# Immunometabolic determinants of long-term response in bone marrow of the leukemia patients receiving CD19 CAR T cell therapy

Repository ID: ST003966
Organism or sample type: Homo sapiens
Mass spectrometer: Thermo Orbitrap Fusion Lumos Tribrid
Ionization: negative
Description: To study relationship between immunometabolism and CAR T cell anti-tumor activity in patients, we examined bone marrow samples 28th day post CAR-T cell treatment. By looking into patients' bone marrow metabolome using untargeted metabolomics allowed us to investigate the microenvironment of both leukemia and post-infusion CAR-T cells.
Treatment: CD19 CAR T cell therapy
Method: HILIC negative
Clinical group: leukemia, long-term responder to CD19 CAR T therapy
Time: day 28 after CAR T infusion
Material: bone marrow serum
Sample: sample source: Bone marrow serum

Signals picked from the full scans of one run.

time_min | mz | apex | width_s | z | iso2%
11.18 | 129.0557 | 2.3e5 | 12 | - | -
11.33 | 115.0400 | 1.8e5 | 6 | - | -
11.33 | 87.0087 | 1.8e5 | 6 | - | -
11.37 | 121.0295 | 2.6e5 | 21 | - | -
11.40 | 129.0557 | 2.3e5 | 22 | - | -
11.40 | 115.0400 | 2.0e5 | 7 | - | -
11.41 | 87.0087 | 1.8e5 | 13 | - | -
11.43 | 141.0202 | 7.5e4 | 102 | - | -
11.51 | 113.9889 | 1.4e5 | 105 | - | -
11.56 | 115.0400 | 1.8e5 | 8 | - | -
11.59 | 103.0400 | 3.3e5 | 11 | - | -
11.59 | 101.0244 | 2.6e5 | 58 | - | -
11.59 | 87.0087 | 2.0e5 | 41 | - | -
11.60 | 141.0218 | 7.6e4 | 95 | - | -
11.61 | 121.0295 | 2.6e5 | 3 | - | -
11.64 | 119.0349 | 2.0e5 | 10 | - | -
11.66 | 117.0557 | 1.1e5 | 205 | - | -
11.67 | 129.0557 | 2.5e5 | 8 | - | -
11.67 | 124.0404 | 1.4e5 | 109 | - | -
11.68 | 103.0402 | 3.0e5 | 4 | - | -
11.68 | 396.9818 | 7.3e4 | 114 | - | -
11.69 | 157.0870 | 1.5e5 | 341 | - | -
11.73 | 129.0557 | 2.4e5 | 6 | - | -
11.76 | 248.9604 | 1.2e5 | 43 | - | -
11.83 | 171.1027 | 3.5e5 | 341 | - | -
11.88 | 115.0400 | 2.1e5 | 197 | - | -
11.91 | 121.0295 | 2.9e5 | 22 | - | -
11.92 | 143.0713 | 1.0e5 | 425 | - | -
11.97 | 129.0557 | 2.5e5 | 22 | - | -
11.97 | 89.0268 | 1.7e5 | 17 | - | -
12.04 | 127.0012 | 9.2e4 | 155 | - | -
12.05 | 73.0295 | 7.4e5 | 3 | - | -
12.05 | 132.8678 | 1.0e5 | 80 | - | -
12.07 | 134.8652 | 6.7e4 | 47 | - | -
12.09 | 223.0200 | 1.2e5 | 96 | - | -
12.12 | 178.9727 | 8.8e4 | 70 | - | -
12.13 | 96.9696 | 2.2e5 | 101 | - | -
12.13 | 305.0232 | 1.2e5 | 73 | - | -
12.19 | 299.0298 | 1.1e5 | 78 | - | -
12.22 | 171.0275 | 1.4e5 | 77 | - | -
12.23 | 121.0295 | 2.7e5 | 3 | - | -
12.23 | 295.0048 | 8.5e4 | 84 | - | -
12.25 | 217.0266 | 7.1e4 | 89 | - | -
12.27 | 73.0296 | 7.1e5 | 3 | - | -
12.29 | 101.0244 | 1.9e5 | 97 | - | -
12.31 | 116.9287 | 8.6e5 | 2 | - | -
12.36 | 286.9507 | 1.1e5 | 60 | - | -
12.40 | 116.9285 | 1.2e6 | 7 | - | -
12.49 | 358.9458 | 6.5e4 | 77 | - | -
12.50 | 273.8911 | 7.5e4 | 58 | - | -
12.58 | 73.0297 | 7.4e5 | 2 | - | -
12.66 | 73.0296 | 7.6e5 | 2 | - | -
12.74 | 336.9643 | 6.4e4 | 97 | - | -
12.77 | 396.9310 | 6.5e4 | 114 | - | -
12.78 | 87.0087 | 2.1e5 | 165 | - | -
12.82 | 336.9100 | 1.1e5 | 118 | - | -
13.20 | 272.8832 | 1.4e5 | 76 | - | -
13.25 | 195.9058 | 9.6e4 | 98 | - | -
13.32 | 434.8616 | 1.3e5 | 96 | 1 | -
13.35 | 208.9346 | 7.4e5 | 120 | - | -
13.35 | 286.9120 | 3.3e5 | 97 | - | -
13.35 | 210.9315 | 3.2e5 | 120 | - | -
13.35 | 288.9090 | 1.5e5 | 90 | - | -
13.38 | 235.9536 | 8.1e4 | 107 | - | -
13.41 | 73.0297 | 8.3e5 | 2 | - | -
13.48 | 314.8735 | 1.3e5 | 102 | - | -
13.49 | 292.8915 | 8.8e5 | 104 | - | -
13.49 | 374.8947 | 2.4e5 | 113 | - | -
13.49 | 293.8911 | 1.8e5 | 101 | - | -
13.49 | 311.9017 | 9.1e4 | 81 | - | -
13.49 | 312.8990 | 7.4e4 | 74 | - | -
13.50 | 370.8689 | 1.3e5 | 97 | - | -
13.50 | 332.8842 | 6.5e4 | 93 | - | -
13.51 | 294.8883 | 1.2e5 | 87 | - | -
13.61 | 310.9022 | 4.1e5 | 101 | - | -
13.61 | 250.9817 | 1.1e5 | 97 | - | -
13.66 | 209.9341 | 8.5e4 | 119 | - | -
13.94 | 73.0294 | 8.9e5 | 20 | - | -
13.97 | 398.9310 | 1.0e5 | 107 | - | -
14.07 | 73.0296 | 8.3e5 | 2 | - | -
14.26 | 113.9942 | 1.1e5 | 11 | - | -
14.29 | 73.0297 | 8.3e5 | 2 | - | -
14.32 | 113.9941 | 1.2e5 | 3 | - | -
14.40 | 182.0319 | 1.0e5 | 151 | - | -
14.42 | 113.9942 | 1.6e5 | 6 | - | -
14.67 | 73.0296 | 8.2e5 | 2 | - | -
14.71 | 121.0295 | 6.0e5 | 97 | - | -
14.81 | 112.9891 | 2.1e5 | 66 | - | -
14.87 | 129.0557 | 2.7e5 | 170 | - | -
14.91 | 113.9942 | 3.1e5 | 33 | - | -
14.91 | 263.9399 | 2.6e5 | 124 | - | -
14.92 | 144.0455 | 4.8e5 | 53 | - | -
14.92 | 94.9806 | 3.4e5 | 141 | - | -
14.92 | 165.0193 | 1.3e5 | 118 | - | -
14.95 | 89.0267 | 1.3e5 | 38 | - | -
14.96 | 242.1762 | 4.7e5 | 106 | - | -
14.96 | 179.0381 | 4.1e5 | 110 | - | -
14.97 | 119.0169 | 1.1e6 | 116 | - | -
14.97 | 263.9497 | 2.9e5 | 43 | - | -
14.97 | 182.9886 | 2.4e5 | 151 | - | -
14.98 | 158.9391 | 9.4e5 | 49 | - | -
14.98 | 163.0765 | 2.8e5 | 105 | - | -
